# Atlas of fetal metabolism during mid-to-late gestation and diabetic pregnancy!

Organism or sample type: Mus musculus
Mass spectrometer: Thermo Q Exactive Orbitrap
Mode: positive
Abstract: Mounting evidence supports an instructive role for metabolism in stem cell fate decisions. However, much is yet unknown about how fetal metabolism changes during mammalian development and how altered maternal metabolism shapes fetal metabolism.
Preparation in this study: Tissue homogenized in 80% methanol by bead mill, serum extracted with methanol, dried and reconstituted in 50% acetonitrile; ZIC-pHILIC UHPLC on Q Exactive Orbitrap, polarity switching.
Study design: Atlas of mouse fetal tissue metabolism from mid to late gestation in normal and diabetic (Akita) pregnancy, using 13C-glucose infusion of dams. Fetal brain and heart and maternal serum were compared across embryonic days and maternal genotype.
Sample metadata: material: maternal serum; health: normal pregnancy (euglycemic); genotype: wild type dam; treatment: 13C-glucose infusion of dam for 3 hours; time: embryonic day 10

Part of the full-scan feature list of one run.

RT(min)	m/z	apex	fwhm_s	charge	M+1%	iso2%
18.39	434.8652	1.5e4	228	-	-	-
18.39	198.1117	4.2e3	50	-	-	-
18.39	197.1527	4.1e3	51	-	-	-
18.39	204.9223	3.4e3	29	-	-	-
18.45	175.1184	1.3e4	197	-	-	-
18.45	216.1589	3.6e3	40	-	-	-
18.51	212.1354	9.7e3	90	-	-	-
18.51	266.9136	4.3e3	108	-	-	-
18.51	193.1429	3.8e3	32	-	-	-
18.57	552.8335	5.8e3	286	-	-	-
18.57	177.0853	4.3e3	182	-	-	-
18.57	239.1480	4.0e3	69	-	-	-
18.63	164.9295	3.0e4	273	-	-	-
18.63	184.9607	1.1e4	300	-	-	-
18.63	152.0700	4.7e3	98	-	-	-
18.69	142.9476	4.6e4	303	-	-	-
18.69	218.9478	3.2e4	297	-	-	-
18.69	362.8960	2.0e4	286	-	-	-
18.69	422.8622	2.0e4	307	-	-	-
18.69	213.0935	1.8e4	87	-	-	-
18.69	406.8856	1.4e4	293	-	-	-
18.69	228.9501	1.4e4	294	-	-	-
18.69	367.9097	1.1e4	307	-	-	-
18.69	306.9270	9.4e3	293	-	-	-
18.69	440.8731	8.6e3	289	-	-	-
18.69	159.9951	8.1e3	293	-	-	-
18.69	462.8551	7.9e3	286	-	-	-
18.69	522.8208	6.5e3	296	-	-	-
18.69	362.0214	6.3e3	97	-	-	-
18.69	476.8500	6.3e3	223	-	-	-
18.69	313.9323	6.1e3	283	-	-	-
18.69	322.9088	4.3e3	29	-	-	-
18.69	91.0538	4.1e3	86	-	-	-
18.69	200.1637	3.8e3	21	-	-	-
18.75	212.0142	2.9e4	25	-	-	-
18.75	186.9112	7.5e3	192	-	-	-
18.75	284.9191	6.0e3	217	-	-	-
18.75	400.8539	4.5e3	76	-	-	-
18.75	360.8632	4.5e3	90	-	-	-
18.81	89.0712	4.9e3	298	-	-	-
18.81	171.1716	4.6e3	40	-	-	-
18.81	122.0962	3.6e3	39	-	-	-
18.87	212.0904	6.1e4	32	-	-	-
18.87	468.8526	6.1e3	283	-	-	-
18.87	286.2001	3.5e3	28	-	-	-
18.99	171.0885	5.0e3	43	-	-	-
19.05	236.9973	5.5e3	259	-	-	-
19.05	242.9060	4.8e3	188	-	-	-
19.05	244.9322	4.2e3	86	-	-	-
19.05	215.1568	4.0e3	87	-	-	-
19.05	180.1011	3.9e3	29	-	-	-
19.11	220.9243	1.1e4	293	-	-	-
19.11	208.0884	5.5e3	164	-	-	-
19.11	225.1221	4.2e3	57	-	-	-
19.11	125.0959	3.1e3	25	-	-	-
19.17	296.9247	4.4e4	293	-	-	-
19.17	262.9369	1.1e4	286	-	-	-
19.17	355.9079	5.7e3	145	-	-	-
19.17	164.9200	4.0e3	54	-	-	-
19.23	140.9710	3.7e4	304	-	-	-
19.23	202.0679	2.4e4	293	-	-	-
19.23	212.1144	7.9e3	36	-	-	-
19.23	524.8550	7.7e3	290	-	-	-
19.29	212.1786	2.6e4	75	-	-	-
19.29	239.0130	5.7e3	276	-	-	-
19.29	161.0495	4.8e3	269	-	-	-
19.29	147.1010	4.0e3	68	-	-	-
19.35	146.1647	3.9e3	47	-	-	-
19.53	134.0806	5.2e3	140	-	-	-
19.59	240.9176	4.6e3	133	-	-	-
19.59	203.0713	4.3e3	143	-	-	-
19.59	157.9999	3.9e3	50	-	-	-
19.66	118.1201	6.2e3	169	-	-	-
19.66	198.1483	4.8e3	29	-	-	-
19.66	187.1322	4.5e3	162	-	-	-
19.66	335.9429	3.8e3	29	-	-	-
19.71	219.9819	5.1e4	293	-	-	-
19.71	118.0523	4.9e3	157	-	-	-
19.71	152.0700	4.4e3	82	-	-	-
19.71	142.9382	3.8e3	115	-	-	-
19.77	212.0593	3.4e4	33	-	-	-
19.77	275.9421	1.3e4	283	-	-	-
19.77	278.9267	8.7e3	279	-	-	-
19.77	375.9017	7.8e3	268	-	-	-
19.77	215.1016	5.3e3	293	-	-	-
19.77	300.2002	4.8e3	144	-	-	-
19.77	285.1986	4.5e3	104	-	-	-
19.77	453.8786	4.4e3	39	-	-	-
19.83	143.0391	1.6e5	315	1	4	2
19.83	235.9767	7.6e3	275	-	-	-
19.83	236.1115	4.4e3	54	-	-	-
19.83	252.9769	4.4e3	61	-	-	-
19.83	271.0892	4.0e3	54	-	-	-
19.89	288.1945	4.9e3	156	-	-	-
19.89	460.8597	4.7e3	79	-	-	-
19.89	200.1637	3.8e3	57	-	-	-
19.89	191.1271	3.7e3	64	-	-	-
19.95	212.1381	8.2e3	25	-	-	-
19.95	316.9897	8.0e3	282	-	-	-
19.95	394.8726	5.0e3	129	-	-	-
19.95	359.9165	4.5e3	203	-	-	-
19.95	189.1224	4.3e3	186	-	-	-
20.01	252.1431	1.1e4	318	-	-	-
20.07	222.9453	1.3e4	289	-	-	-
20.07	275.9921	5.3e3	222	-	-	-
20.07	199.0133	4.8e3	65	-	-	-
20.13	239.1480	4.4e3	46	-	-	-
20.19	187.0956	4.9e3	315	-	-	-
20.19	159.1012	4.3e3	25	-	-	-
20.19	188.0912	4.3e3	190	-	-	-
20.19	181.1215	4.2e3	111	-	-	-
20.25	690.7932	5.9e3	215	-	-	-
20.25	171.0883	5.5e3	92	-	-	-
20.25	148.0962	5.5e3	322	-	-	-
20.25	280.8976	5.3e3	216	-	-	-
20.25	186.1062	5.1e3	297	-	-	-
20.25	124.0390	5.1e3	311	-	-	-
20.25	194.0975	4.8e3	190	-	-	-
20.25	168.0957	4.1e3	39	-	-	-
20.25	100.0394	3.8e3	31	-	-	-
20.30	374.9016	5.3e4	288	-	-	-
20.30	297.9587	5.2e4	296	-	-	-
20.30	418.8912	5.1e4	285	1	16	-
20.30	212.0116	4.0e4	46	-	-	-
20.30	378.8988	3.7e4	273	-	-	-
20.30	375.9355	3.5e4	288	-	-	-
20.30	340.9142	3.4e4	293	-	-	-
20.30	142.0051	2.9e4	300	-	-	-
20.30	178.9681	2.1e4	275	-	-	-
20.30	538.8369	1.4e4	250	-	-	-
20.30	384.9037	1.3e4	293	-	-	-
20.30	450.0085	1.1e4	257	-	-	-
20.30	458.8836	1.1e4	278	-	-	-
20.30	155.9896	1.1e4	268	-	-	-
20.30	221.0161	1.1e4	290	-	-	-
20.30	360.9006	9.8e3	250	-	-	-
20.30	102.0130	9.5e3	311	-	-	-
20.30	280.9824	9.5e3	261	-	-	-
20.30	471.8813	9.1e3	207	-	-	-
20.30	454.8668	8.6e3	261	-	-	-
20.30	275.9768	8.5e3	272	-	-	-
20.30	355.9446	8.1e3	225	-	-	-
20.30	554.8108	7.7e3	261	-	-	-
20.30	516.8552	7.1e3	207	-	-	-
20.30	585.9884	6.6e3	228	-	-	-
20.30	117.0658	6.2e3	270	-	-	-
20.30	178.9556	6.0e3	227	-	-	-
20.30	656.8058	5.4e3	232	-	-	-
20.30	299.9555	5.2e3	246	-	-	-
20.30	91.0540	5.1e3	127	-	-	-
20.30	138.0545	4.9e3	293	-	-	-
20.30	176.1274	4.1e3	105	-	-	-
20.30	171.0528	4.0e3	53	-	-	-
20.30	157.9999	3.7e3	21	-	-	-
20.37	212.1353	1.0e4	14	-	-	-
20.37	462.8804	7.2e3	275	-	-	-
20.37	199.9969	6.0e3	243	-	-	-
20.37	242.1569	5.9e3	300	-	-	-
20.37	191.1098	5.6e3	315	-	-	-
20.37	360.8626	4.1e3	42	-	-	-
20.42	162.0700	1.6e4	308	-	-	-
20.48	315.0783	5.8e3	244	-	-	-
20.48	141.1269	4.4e3	28	-	-	-
20.54	212.1264	3.9e4	93	-	-	-
20.54	394.9665	5.3e3	225	-	-	-
20.54	199.0134	4.7e3	73	-	-	-
20.54	176.9609	4.3e3	38	-	-	-
20.54	330.2005	4.1e3	31	-	-	-
20.59	212.0602	3.9e4	28	-	-	-
20.59	212.1027	2.4e4	142	-	-	-
20.59	322.9086	4.5e3	84	-	-	-
20.66	462.1442	6.9e3	325	-	-	-
20.66	244.9322	5.4e3	94	-	-	-
20.66	415.9120	4.9e3	127	-	-	-
20.66	225.1220	4.0e3	21	-	-	-
20.71	332.0520	5.2e3	189	-	-	-
20.71	405.1976	4.9e3	98	-	-	-
20.77	274.9428	3.5e4	282	-	-	-
20.77	297.9244	5.2e3	177	-	-	-
20.77	172.1689	4.9e3	281	-	-	-
20.77	196.1171	4.6e3	217	-	-	-
20.77	206.1018	4.2e3	28	-	-	-
20.83	212.1756	4.2e4	21	-	-	-
20.83	76.0397	2.6e4	321	-	-	-
20.83	145.0183	2.2e4	345	-	-	-
20.83	120.0234	2.0e4	318	-	-	-
20.83	212.0730	9.8e3	41	-	-	-
20.83	212.0776	8.9e3	297	-	-	-
20.83	150.0756	8.0e3	322	-	-	-
20.83	127.0751	5.1e3	322	-	-	-
20.83	331.0005	5.1e3	156	-	-	-
20.83	147.0759	5.0e3	311	-	-	-
20.83	118.0499	4.8e3	315	-	-	-
20.83	216.1589	4.2e3	31	-	-	-
20.83	179.1060	4.0e3	49	-	-	-
20.83	315.1478	3.8e3	91	-	-	-
20.83	108.0808	3.7e3	28	-	-	-
20.83	268.1028	3.6e3	28	-	-	-
20.88	198.0003	5.1e4	286	-	-	-
20.88	212.0630	3.1e4	34	-	-	-
